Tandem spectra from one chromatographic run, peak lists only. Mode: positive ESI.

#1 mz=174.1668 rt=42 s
mz[85.0639]=4;mz[142.0335]=6;mz[150.0126]=10;mz[150.0911]=4;mz[151.0047]=3
mz[156.1394]=100;mz[157.1422]=12;mz[159.0080]=13;mz[160.0089]=3;mz[174.1653]=15

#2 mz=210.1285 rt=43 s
mz[137.0578]=100;mz[143.9928]=40;mz[145.1038]=64;mz[161.0801]=83;mz[162.9723]=38
mz[163.0544]=43;mz[168.0236]=76;mz[168.9768]=48;mz[170.0142]=57;mz[193.1290]=93
mz[196.1287]=76;mz[200.9764]=57;mz[201.0108]=55;mz[206.0348]=45

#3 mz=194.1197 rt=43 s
mz[89.0635]=9;mz[95.0621]=15;mz[100.0754]=8;mz[112.0856]=11;mz[120.0434]=6
mz[131.0275]=7;mz[131.0524]=9;mz[135.0417]=17;mz[153.0543]=7;mz[159.0310]=8
mz[169.8105]=6;mz[169.9483]=5;mz[169.9752]=8;mz[170.9307]=5;mz[170.9728]=6
mz[171.1085]=8;mz[172.0949]=7;mz[176.0350]=7;mz[178.0779]=7;mz[178.1356]=13
mz[182.0650]=8;mz[194.1165]=100

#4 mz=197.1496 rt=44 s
mz[84.9581]=17;mz[95.0597]=74;mz[96.0627]=16;mz[105.0340]=18;mz[112.0877]=100
mz[127.1113]=11;mz[130.9649]=10;mz[137.0563]=13;mz[150.0550]=14;mz[150.0918]=19
mz[158.0046]=10;mz[176.0167]=12;mz[178.1302]=16;mz[190.9646]=25;mz[197.1497]=31

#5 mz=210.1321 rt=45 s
mz[83.0230]=81;mz[89.0625]=56;mz[97.9908]=100;mz[105.0316]=58;mz[122.9425]=69
mz[153.0328]=53;mz[158.9813]=53;mz[164.0700]=69;mz[165.0932]=72;mz[176.1049]=53
mz[191.0487]=78;mz[193.1263]=89;mz[194.0457]=67;mz[195.0242]=47;mz[198.1014]=47
mz[200.9686]=58

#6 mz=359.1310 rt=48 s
mz[83.0861]=100;mz[84.0884]=4;mz[163.0762]=11;mz[180.0701]=18;mz[181.0710]=3
mz[198.0793]=4;mz[338.0654]=4

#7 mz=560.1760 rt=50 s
mz[83.0855]=8;mz[122.0927]=18;mz[123.0978]=4;mz[197.0954]=10;mz[202.0516]=100
mz[203.0521]=15;mz[204.0445]=6;mz[220.0613]=40;mz[268.9372]=3;mz[314.0566]=4
mz[346.0746]=5;mz[351.0215]=5;mz[381.1117]=37;mz[382.1167]=5;mz[387.1074]=7
mz[398.0820]=6

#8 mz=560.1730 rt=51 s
mz[122.0940]=39;mz[197.0916]=15;mz[202.0514]=100;mz[203.0533]=22;mz[204.0519]=8
mz[215.1207]=5;mz[220.0630]=45;mz[221.0641]=6;mz[236.9460]=6;mz[253.8574]=6
mz[253.9863]=5;mz[294.1221]=5;mz[301.1546]=10;mz[337.0661]=5;mz[350.0441]=7
mz[351.0204]=10;mz[368.4391]=5;mz[381.1111]=47;mz[381.3020]=5;mz[382.1156]=6
mz[383.1129]=5;mz[398.0804]=5

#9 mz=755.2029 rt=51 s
mz[100.1134]=15;mz[152.9595]=17;mz[153.9500]=8;mz[170.9753]=21;mz[224.0309]=18
mz[268.9393]=36;mz[286.9715]=21;mz[333.0103]=16;mz[351.0231]=24;mz[417.0991]=11
mz[433.0931]=15;mz[434.1025]=12;mz[456.1122]=8;mz[512.0765]=11;mz[532.1982]=11
mz[576.1471]=20;mz[577.1212]=10;mz[594.1528]=100;mz[595.1548]=39;mz[596.1454]=21
mz[637.0811]=9;mz[639.5543]=10

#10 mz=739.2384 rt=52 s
mz[83.0844]=16;mz[122.0950]=15;mz[197.0745]=16;mz[202.0190]=16;mz[202.0511]=100
mz[203.0489]=11;mz[220.0466]=13;mz[236.9216]=8;mz[353.8830]=8;mz[368.0742]=8
mz[381.1133]=88;mz[382.1184]=17;mz[390.9359]=8;mz[416.1046]=7;mz[440.0523]=11
mz[468.3635]=8;mz[470.1476]=10;mz[485.0828]=7;mz[560.1691]=10;mz[561.2625]=9
mz[563.1427]=8;mz[615.8766]=10

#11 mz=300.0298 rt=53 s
mz[83.0832]=6;mz[88.0205]=5;mz[142.0582]=6;mz[153.9525]=11;mz[158.1387]=6
mz[169.0496]=6;mz[171.9582]=11;mz[185.1530]=6;mz[189.9699]=8;mz[199.9563]=6
mz[213.1598]=8;mz[236.0270]=13;mz[254.0354]=26;mz[257.0038]=6;mz[272.0094]=6
mz[272.0482]=100;mz[274.0363]=6;mz[274.1023]=6;mz[281.1513]=6;mz[290.0568]=38
mz[293.1336]=5;mz[295.0621]=44

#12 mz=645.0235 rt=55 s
mz[149.0591]=37;mz[285.0655]=29;mz[314.0683]=29;mz[319.0456]=26;mz[338.0638]=28
mz[342.0156]=31;mz[342.9786]=53;mz[358.0529]=40;mz[382.0627]=28;mz[398.0739]=41
mz[462.8987]=32;mz[475.0879]=29;mz[485.0377]=44;mz[499.0468]=29;mz[499.0890]=35
mz[557.0921]=28;mz[573.5338]=29;mz[576.5084]=47;mz[607.2903]=29;mz[622.0333]=100
mz[641.5093]=47;mz[643.3184]=28

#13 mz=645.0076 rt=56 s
mz[149.0622]=80;mz[237.0049]=57;mz[285.0661]=41;mz[320.8098]=71;mz[337.1149]=100
mz[340.1003]=57;mz[352.0258]=41;mz[364.0414]=61;mz[379.0919]=39;mz[380.0194]=51
mz[380.0528]=55;mz[394.1877]=51;mz[416.8822]=41;mz[422.4673]=43;mz[468.0216]=43
mz[481.0255]=53;mz[481.5868]=61;mz[501.1019]=43;mz[516.8964]=53;mz[550.1249]=65
mz[559.0925]=59;mz[637.8833]=41

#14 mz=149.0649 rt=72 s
mz[88.0346]=22;mz[104.0099]=16;mz[105.0346]=100;mz[117.0276]=25;mz[123.0908]=19
mz[129.0163]=24;mz[129.9771]=21;mz[130.0508]=25;mz[132.0044]=17;mz[137.0595]=13
mz[142.0299]=23

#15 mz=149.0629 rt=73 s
mz[102.0604]=43;mz[105.0331]=100;mz[106.0354]=24;mz[122.0197]=20;mz[124.0571]=21
mz[126.0098]=31;mz[130.0106]=32;mz[130.9995]=27;mz[131.9353]=24;mz[136.9982]=34

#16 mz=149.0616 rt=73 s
mz[77.0362]=2;mz[84.9595]=2;mz[99.0006]=2;mz[105.0344]=11;mz[116.9661]=3
mz[122.0215]=4;mz[128.0127]=3;mz[130.0786]=2;mz[134.0800]=2;mz[149.0593]=100

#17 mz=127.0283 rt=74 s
mz[84.9578]=100;mz[102.0268]=31;mz[102.9702]=25;mz[103.9787]=23;mz[108.0379]=39
mz[109.0289]=48

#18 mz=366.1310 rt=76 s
mz[121.0746]=34;mz[161.1299]=34;mz[204.0668]=32;mz[204.9847]=27;mz[208.1015]=31
mz[208.9683]=32;mz[220.8870]=36;mz[226.1787]=29;mz[228.9763]=26;mz[267.1094]=51
mz[270.8751]=26;mz[280.1998]=45;mz[285.1779]=36;mz[299.8557]=26;mz[307.0197]=32
mz[312.0810]=36;mz[340.2331]=39;mz[347.1357]=45;mz[352.1570]=36;mz[357.2363]=27
mz[364.1695]=31;mz[366.1358]=100

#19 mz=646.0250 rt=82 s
mz[275.0816]=3;mz[337.1029]=23;mz[338.1142]=4;mz[357.9381]=3;mz[457.1033]=3
mz[483.9938]=3;mz[493.0427]=3;mz[506.5728]=3;mz[508.1040]=3;mz[631.8659]=3
mz[636.4385]=4;mz[643.9255]=6;mz[644.0122]=100

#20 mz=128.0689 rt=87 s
mz[82.0643]=38;mz[128.0710]=100

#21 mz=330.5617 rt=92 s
mz[77.0386]=4;mz[105.0337]=10;mz[149.0599]=100;mz[150.0689]=13;mz[151.0965]=4
mz[162.0560]=11;mz[174.0256]=6;mz[190.0494]=5;mz[202.0179]=4;mz[208.0376]=9
mz[219.0119]=4;mz[228.0454]=5;mz[238.0405]=9;mz[240.9879]=5;mz[256.0526]=10
mz[261.0437]=4;mz[262.0227]=4;mz[264.0160]=5;mz[282.0293]=22;mz[295.2341]=6
mz[301.0580]=7;mz[314.0939]=4

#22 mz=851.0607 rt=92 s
mz[162.0525]=8;mz[230.0042]=8;mz[230.0417]=100;mz[231.0446]=12;mz[235.1056]=12
mz[300.0372]=12;mz[405.4941]=8;mz[411.0727]=10;mz[411.9771]=9;mz[423.8704]=8
mz[437.0009]=10;mz[483.4348]=8;mz[498.4994]=9;mz[509.5168]=8;mz[518.9879]=8
mz[539.9761]=9;mz[543.9932]=8;mz[568.4843]=9;mz[622.5041]=8;mz[624.5674]=12
mz[643.9822]=9;mz[690.0283]=13

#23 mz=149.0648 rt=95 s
mz[92.0496]=100;mz[105.0328]=34;mz[122.0184]=44;mz[126.9907]=42;mz[130.0036]=42

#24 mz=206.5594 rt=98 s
mz[80.9461]=4;mz[105.0337]=12;mz[117.0542]=3;mz[127.0423]=4;mz[127.0573]=4
mz[144.0468]=4;mz[144.0932]=4;mz[145.0468]=4;mz[148.0443]=11;mz[149.0151]=4
mz[155.0152]=4;mz[158.9915]=4;mz[161.0289]=3;mz[162.0556]=100;mz[163.0551]=4
mz[178.9716]=4;mz[179.0038]=5;mz[190.0513]=17

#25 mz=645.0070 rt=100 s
mz[143.0556]=94;mz[192.0355]=76;mz[251.8961]=59;mz[258.0536]=100;mz[339.1887]=85
mz[372.2934]=68;mz[403.9464]=56;mz[410.9454]=56;mz[434.9554]=85;mz[438.8492]=74
mz[439.8683]=71;mz[441.2896]=79;mz[450.9889]=85;mz[473.8160]=71;mz[504.7789]=56
mz[525.4120]=85;mz[526.4080]=74;mz[536.4488]=71;mz[561.1352]=59;mz[598.2673]=85
mz[623.0302]=76;mz[642.9730]=100

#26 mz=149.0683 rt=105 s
mz[79.0549]=21;mz[99.0015]=17;mz[105.0340]=100;mz[106.0358]=16;mz[120.9843]=20
mz[122.0189]=16;mz[127.9846]=23

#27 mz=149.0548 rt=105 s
mz[88.0157]=10;mz[97.0068]=9;mz[97.9885]=11;mz[105.0319]=100;mz[130.0864]=9
mz[132.0076]=14;mz[146.0271]=11

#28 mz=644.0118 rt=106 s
mz[166.0621]=3;mz[215.0239]=3;mz[218.9246]=3;mz[229.8816]=3;mz[244.9299]=3
mz[265.8804]=3;mz[271.9945]=3;mz[279.0517]=3;mz[301.0298]=5;mz[365.1286]=3
mz[385.1643]=4;mz[421.4622]=5;mz[424.8857]=4;mz[438.9779]=4;mz[443.8324]=3
mz[447.9534]=3;mz[502.1115]=3;mz[525.8350]=4;mz[602.0370]=7;mz[641.0045]=13
mz[641.5188]=3;mz[644.0098]=100

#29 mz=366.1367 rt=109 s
mz[114.9241]=21;mz[120.0745]=18;mz[178.9106]=20;mz[211.0658]=16;mz[213.9762]=19
mz[218.1052]=15;mz[225.0339]=18;mz[235.0557]=26;mz[239.9670]=15;mz[242.8725]=16
mz[244.1003]=15;mz[280.8992]=15;mz[282.0209]=15;mz[286.0598]=23;mz[294.1128]=18
mz[296.0760]=28;mz[323.1347]=15;mz[327.8979]=30;mz[341.8304]=33;mz[348.2021]=18
mz[362.2627]=19;mz[366.1370]=100

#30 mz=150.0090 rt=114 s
mz[88.0157]=33;mz[105.0327]=100;mz[107.0937]=34;mz[122.0129]=50;mz[128.0192]=33
mz[140.9845]=30;mz[146.0338]=26

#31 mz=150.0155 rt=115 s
mz[88.0162]=58;mz[89.0619]=100;mz[105.0327]=98;mz[108.0583]=56;mz[114.0921]=51
mz[124.0205]=29;mz[128.0195]=45;mz[132.0033]=38;mz[137.9820]=53;mz[150.0194]=67

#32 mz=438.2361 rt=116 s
mz[89.0652]=9;mz[137.0747]=8;mz[139.0901]=8;mz[186.0843]=14;mz[204.0568]=12
mz[204.1039]=13;mz[209.1312]=12;mz[213.0723]=14;mz[251.1353]=10;mz[253.9250]=9
mz[275.1971]=8;mz[278.9975]=9;mz[288.1162]=13;mz[314.0814]=9;mz[319.2077]=10
mz[329.0580]=9;mz[337.1087]=11;mz[339.1242]=8;mz[346.3131]=8;mz[421.2126]=13
mz[436.1804]=10;mz[438.2352]=100

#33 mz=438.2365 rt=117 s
mz[93.0697]=8;mz[138.0631]=7;mz[147.0456]=15;mz[203.1294]=8;mz[204.1201]=10
mz[208.1453]=8;mz[209.1216]=13;mz[215.0310]=9;mz[226.1528]=17;mz[263.9579]=12
mz[274.1953]=7;mz[275.1734]=11;mz[276.1735]=7;mz[284.0481]=7;mz[311.2583]=7
mz[344.9843]=7;mz[351.1967]=8;mz[352.0702]=11;mz[403.0431]=10;mz[407.2712]=9
mz[421.2061]=21;mz[438.2380]=100

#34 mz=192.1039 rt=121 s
mz[80.9502]=7;mz[105.0684]=7;mz[110.9772]=5;mz[130.9971]=5;mz[135.0446]=5
mz[141.9742]=6;mz[142.0888]=5;mz[149.0782]=8;mz[150.0898]=10;mz[151.0234]=7
mz[167.9747]=11;mz[168.9758]=5;mz[170.9762]=5;mz[171.0521]=12;mz[171.1093]=9
mz[181.0083]=6;mz[192.1005]=100

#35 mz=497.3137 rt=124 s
mz[112.1116]=10;mz[129.1371]=12;mz[195.0442]=13;mz[220.1290]=9;mz[236.1447]=10
mz[240.1347]=9;mz[298.0826]=13;mz[302.0293]=11;mz[303.1740]=15;mz[319.1636]=13
mz[319.9809]=9;mz[322.1669]=9;mz[337.1037]=12;mz[338.0999]=10;mz[345.7757]=8
mz[377.2431]=21;mz[394.4563]=9;mz[427.0131]=8;mz[429.4760]=9;mz[472.2713]=9
mz[495.2104]=9;mz[497.3109]=100

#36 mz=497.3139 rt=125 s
mz[181.9754]=9;mz[211.0223]=11;mz[220.1365]=9;mz[237.0289]=10;mz[242.8499]=10
mz[250.9458]=12;mz[308.9562]=9;mz[341.1593]=11;mz[344.1754]=10;mz[357.2293]=11
mz[362.2511]=11;mz[377.2690]=23;mz[378.0719]=10;mz[416.1440]=11;mz[435.3220]=12
mz[436.0291]=10;mz[450.8174]=10;mz[459.1876]=10;mz[459.5365]=9;mz[466.7475]=10
mz[479.1240]=10;mz[497.3128]=100

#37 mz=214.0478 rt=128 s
mz[84.9632]=14;mz[86.0973]=11;mz[90.0468]=10;mz[101.0564]=10;mz[107.0447]=5
mz[116.1186]=10;mz[123.0808]=6;mz[125.9862]=12;mz[133.9235]=7;mz[143.9981]=5
mz[149.1358]=7;mz[151.9789]=6;mz[154.1232]=5;mz[155.0286]=6;mz[162.0953]=8
mz[167.0152]=5;mz[189.0645]=5;mz[190.0378]=6;mz[214.0452]=100

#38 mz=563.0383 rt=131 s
mz[137.0058]=6;mz[174.0538]=6;mz[231.9575]=7;mz[271.0302]=18;mz[284.0750]=7
mz[292.9231]=7;mz[293.0158]=100;mz[294.0161]=18;mz[298.0916]=6;mz[311.0250]=11
mz[315.9228]=6;mz[320.2977]=6;mz[338.1160]=6;mz[338.9238]=6;mz[344.1784]=5
mz[363.0144]=6;mz[417.0775]=6;mz[429.4771]=6;mz[432.4700]=5;mz[454.8190]=6
mz[463.1094]=9;mz[492.1356]=7

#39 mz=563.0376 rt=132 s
mz[156.0143]=7;mz[187.0043]=5;mz[268.8975]=8;mz[271.0294]=11;mz[283.0440]=5
mz[291.1266]=5;mz[293.0132]=100;mz[294.0145]=20;mz[295.0078]=5;mz[311.0248]=10
mz[316.1959]=5;mz[334.0385]=6;mz[413.9919]=6;mz[460.4171]=5;mz[481.5087]=6
mz[486.2012]=6;mz[489.3773]=6;mz[545.1729]=6;mz[547.0114]=5;mz[547.7795]=6
mz[548.4873]=7;mz[557.9629]=5

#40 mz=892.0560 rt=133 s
mz[156.0099]=24;mz[271.0325]=63;mz[271.1764]=4;mz[272.0387]=11;mz[273.0333]=7
mz[290.9269]=5;mz[293.0131]=5;mz[331.9714]=5;mz[349.9682]=5;mz[457.9840]=6
mz[538.0320]=7;mz[607.2789]=5;mz[609.1940]=5;mz[621.9181]=7;mz[622.0244]=100
mz[622.0713]=12;mz[623.0410]=12;mz[623.0959]=8;mz[624.0305]=5;mz[678.4840]=5
mz[694.4549]=6;mz[801.1435]=5

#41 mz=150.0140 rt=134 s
mz[89.9376]=21;mz[105.0357]=100;mz[121.9979]=14;mz[127.0386]=14;mz[132.0055]=43
mz[150.0155]=40

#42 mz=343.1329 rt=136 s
mz[105.0317]=8;mz[109.0683]=4;mz[141.0023]=3;mz[148.9014]=3;mz[149.0163]=4
mz[158.0599]=3;mz[163.0771]=25;mz[202.1290]=4;mz[258.9663]=3;mz[263.9680]=3
mz[292.1208]=4;mz[297.1027]=4;mz[306.8658]=3;mz[319.1234]=5;mz[323.1662]=4
mz[325.1142]=3;mz[327.0930]=3;mz[331.2083]=3;mz[332.2203]=3;mz[333.6545]=3
mz[341.2576]=3;mz[343.1308]=100

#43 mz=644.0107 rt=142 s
mz[149.0611]=8;mz[184.9633]=7;mz[196.0558]=7;mz[199.1066]=9;mz[222.9420]=7
mz[231.9469]=8;mz[288.0051]=10;mz[323.9630]=10;mz[337.1316]=10;mz[406.9114]=9
mz[419.0694]=11;mz[420.4823]=8;mz[461.9286]=7;mz[491.0912]=8;mz[498.8932]=10
mz[499.8396]=7;mz[523.2933]=8;mz[552.0208]=9;mz[568.7492]=8;mz[575.3877]=14
mz[622.0470]=9;mz[644.0111]=100

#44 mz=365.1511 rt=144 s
mz[116.0717]=63;mz[125.0387]=83;mz[126.0647]=68;mz[129.0984]=51;mz[160.9889]=66
mz[162.9753]=49;mz[165.1254]=78;mz[201.0087]=61;mz[204.0522]=63;mz[222.0893]=51
mz[236.0775]=71;mz[237.0105]=49;mz[243.1089]=100;mz[272.1059]=59;mz[275.1295]=83
mz[291.1736]=61;mz[293.1088]=63;mz[308.7204]=59;mz[319.1362]=80;mz[347.1004]=59
mz[353.1367]=71;mz[363.1749]=59

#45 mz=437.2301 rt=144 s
mz[184.1445]=17;mz[196.0254]=17;mz[205.0805]=18;mz[213.0513]=16;mz[213.0839]=17
mz[223.0830]=17;mz[245.0462]=20;mz[253.0865]=61;mz[263.0695]=17;mz[280.0686]=22
mz[294.0844]=20;mz[295.1342]=16;mz[319.1638]=16;mz[351.1728]=47;mz[352.1462]=22
mz[367.2119]=19;mz[405.3051]=19;mz[412.0471]=20;mz[417.1156]=19;mz[423.2294]=100
mz[434.6992]=22;mz[435.1396]=18

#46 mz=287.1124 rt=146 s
mz[99.0587]=9;mz[113.0620]=9;mz[129.0456]=8;mz[137.0711]=7;mz[145.0747]=11
mz[149.0139]=8;mz[186.0733]=7;mz[188.0363]=8;mz[195.0718]=9;mz[216.0715]=7
mz[216.1059]=8;mz[224.1414]=7;mz[235.0042]=8;mz[236.0614]=8;mz[237.0291]=10
mz[243.0869]=34;mz[245.1125]=12;mz[250.0834]=11;mz[263.0796]=8;mz[265.0287]=13
mz[285.1229]=8;mz[287.1165]=100

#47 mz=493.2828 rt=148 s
mz[85.9793]=9;mz[152.0739]=20;mz[155.1190]=19;mz[171.1126]=12;mz[194.9511]=10
mz[238.1555]=10;mz[240.1646]=16;mz[241.1303]=13;mz[251.1101]=9;mz[265.0879]=15
mz[267.0424]=12;mz[303.0239]=9;mz[309.0918]=10;mz[332.6990]=9;mz[348.9587]=10
mz[387.0391]=9;mz[407.0654]=19;mz[419.2099]=14;mz[456.0934]=11;mz[464.2674]=9
mz[480.1317]=9;mz[493.2755]=100

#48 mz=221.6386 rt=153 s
mz[84.9589]=7;mz[107.0488]=100;mz[107.0833]=7;mz[108.0541]=6;mz[121.0653]=6
mz[122.0720]=19;mz[131.0816]=9;mz[149.0631]=15;mz[156.0847]=8;mz[172.9497]=8
mz[177.0530]=7;mz[179.0299]=10;mz[185.1369]=8;mz[192.9868]=8;mz[196.0335]=12
mz[198.0591]=9;mz[204.1424]=7;mz[206.0869]=7;mz[206.1162]=31;mz[207.0932]=8
mz[215.0227]=6;mz[220.1359]=9

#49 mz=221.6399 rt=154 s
mz[99.0419]=6;mz[105.0246]=6;mz[107.0495]=100;mz[108.0515]=12;mz[121.0679]=5
mz[138.0913]=6;mz[141.0900]=7;mz[149.0151]=6;mz[149.0623]=6;mz[151.1095]=7
mz[153.0661]=7;mz[165.0289]=14;mz[171.1442]=6;mz[189.0318]=9;mz[198.9615]=5
mz[206.1176]=32;mz[207.0539]=7;mz[211.0871]=7;mz[215.0546]=6;mz[216.9913]=5
mz[217.9823]=9;mz[220.1324]=5

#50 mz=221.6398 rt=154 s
mz[84.0806]=5;mz[100.0602]=6;mz[100.0758]=4;mz[107.0189]=11;mz[107.0490]=100
mz[112.1120]=5;mz[119.0524]=4;mz[121.0650]=9;mz[124.0749]=4;mz[125.0879]=10
mz[149.0647]=6;mz[152.9560]=4;mz[159.9404]=5;mz[177.0871]=5;mz[193.0140]=5
mz[199.0529]=6;mz[204.9229]=7;mz[206.0862]=5;mz[206.1177]=42;mz[207.1189]=10
mz[215.0215]=9;mz[220.0125]=4

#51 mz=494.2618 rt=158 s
mz[102.0557]=6;mz[121.0853]=9;mz[144.0361]=5;mz[159.0041]=7;mz[166.0654]=5
mz[209.0510]=5;mz[240.1423]=6;mz[303.1365]=5;mz[309.2303]=6;mz[335.1686]=7
mz[338.1087]=5;mz[344.0316]=5;mz[347.1358]=6;mz[351.2620]=5;mz[358.1150]=6
mz[379.1244]=5;mz[400.8354]=6;mz[452.4795]=7;mz[456.4722]=6;mz[474.7116]=6
mz[478.5653]=5;mz[494.2617]=100

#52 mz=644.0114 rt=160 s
mz[149.0607]=6;mz[174.0021]=6;mz[287.9496]=6;mz[301.1278]=6;mz[315.1294]=5
mz[332.0899]=5;mz[339.0867]=11;mz[347.1844]=4;mz[410.0932]=5;mz[413.4694]=6
mz[433.3721]=5;mz[435.0255]=5;mz[467.0030]=5;mz[479.0380]=5;mz[480.9885]=6
mz[485.0573]=7;mz[511.5952]=6;mz[529.8880]=5;mz[596.0118]=5;mz[621.9978]=6
mz[642.5068]=5;mz[644.0107]=100

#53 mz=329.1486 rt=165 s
mz[110.0699]=5;mz[133.0027]=8;mz[149.0220]=6;mz[149.0620]=35;mz[164.0796]=5
mz[166.0978]=5;mz[172.0907]=7;mz[173.9783]=6;mz[190.9617]=5;mz[197.0756]=6
mz[211.0330]=5;mz[218.2324]=5;mz[245.1034]=8;mz[251.1469]=6;mz[252.9469]=6
mz[259.0388]=6;mz[265.0647]=5;mz[285.0640]=6;mz[292.0943]=6;mz[306.0635]=7
mz[327.1443]=8;mz[329.1495]=100

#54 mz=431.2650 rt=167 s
mz[121.0590]=7;mz[175.1191]=7;mz[180.1102]=7;mz[193.8689]=7;mz[195.1132]=16
mz[202.0870]=19;mz[219.0541]=8;mz[221.1335]=10;mz[256.0877]=7;mz[256.9829]=10
mz[260.1840]=8;mz[264.0845]=7;mz[280.1253]=7;mz[306.1720]=8;mz[307.1885]=16
mz[308.1929]=23;mz[309.2048]=8;mz[339.2263]=8;mz[385.0846]=7;mz[396.3179]=9
mz[418.2234]=9;mz[431.2669]=100

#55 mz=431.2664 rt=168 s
mz[110.0698]=5;mz[177.0213]=5;mz[178.1724]=9;mz[183.1027]=5;mz[190.1014]=6
mz[193.1081]=5;mz[205.0651]=5;mz[219.1046]=6;mz[275.0511]=6;mz[280.0880]=5
mz[302.0623]=6;mz[307.1922]=20;mz[308.1835]=5;mz[323.0152]=7;mz[344.0612]=5
mz[348.1543]=5;mz[363.0865]=6;mz[381.7105]=6;mz[390.7462]=5;mz[415.2226]=5
mz[425.1416]=5;mz[431.2676]=100

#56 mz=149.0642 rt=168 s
mz[105.0139]=4;mz[105.0353]=12;mz[107.0380]=4;mz[128.0240]=3;mz[131.0020]=4
mz[131.0918]=3;mz[149.0610]=100

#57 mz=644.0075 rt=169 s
mz[117.0578]=9;mz[125.0198]=9;mz[149.0609]=9;mz[167.0528]=9;mz[171.0882]=10
mz[182.0599]=10;mz[199.0808]=10;mz[216.0373]=10;mz[233.0169]=10;mz[260.9955]=10
mz[272.9716]=9;mz[319.0854]=9;mz[324.0646]=13;mz[329.1841]=12;mz[505.2999]=9
mz[529.2832]=9;mz[573.0633]=9;mz[600.5520]=9;mz[622.0353]=12;mz[640.9905]=17
mz[641.4641]=10;mz[644.0067]=100

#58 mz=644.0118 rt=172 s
mz[158.9300]=8;mz[164.0658]=8;mz[200.1047]=7;mz[296.9385]=7;mz[328.0732]=7
mz[329.1774]=11;mz[336.0856]=7;mz[337.1096]=12;mz[390.4518]=6;mz[406.0738]=7
mz[417.9604]=7;mz[424.4654]=6;mz[433.0250]=7;mz[494.2409]=7;mz[511.7928]=7
mz[523.6827]=6;mz[559.8973]=8;mz[577.4552]=6;mz[640.0231]=8;mz[641.0045]=10
mz[642.2937]=7;mz[644.0148]=100

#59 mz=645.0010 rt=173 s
mz[203.0878]=93;mz[303.0892]=47;mz[305.9431]=55;mz[336.9457]=51;mz[344.1480]=49
mz[367.0231]=56;mz[376.0787]=51;mz[389.0168]=80;mz[407.4099]=58;mz[427.1248]=49
mz[440.4143]=69;mz[459.2472]=84;mz[464.5484]=47;mz[491.0398]=49;mz[509.4922]=51
mz[575.1959]=100;mz[607.0480]=51;mz[619.0397]=58;mz[640.2265]=49;mz[641.2611]=55
mz[641.4594]=55;mz[645.0086]=62

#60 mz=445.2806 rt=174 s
mz[132.0601]=10;mz[156.0755]=10;mz[180.0992]=13;mz[206.1192]=26;mz[235.1444]=13
mz[244.0446]=12;mz[282.1721]=10;mz[303.1688]=13;mz[321.2110]=35;mz[324.1337]=10
mz[341.0618]=11;mz[359.8994]=14;mz[360.0110]=11;mz[380.2132]=11;mz[385.8877]=11
mz[405.0333]=12;mz[409.2939]=11;mz[435.6937]=13;mz[438.1754]=16;mz[443.1617]=12
mz[443.3227]=13;mz[445.2839]=100

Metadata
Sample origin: Homo sapiens
Acquired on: impact
Run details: clinical group: healthy; time: day 24; method: C18 reverse phase, ESI positive, Maxis Impact HD; extract: ethanol-water (9:1); material: feces
Study: Malawi Legume Study
Keywords: Stool, metabolomics
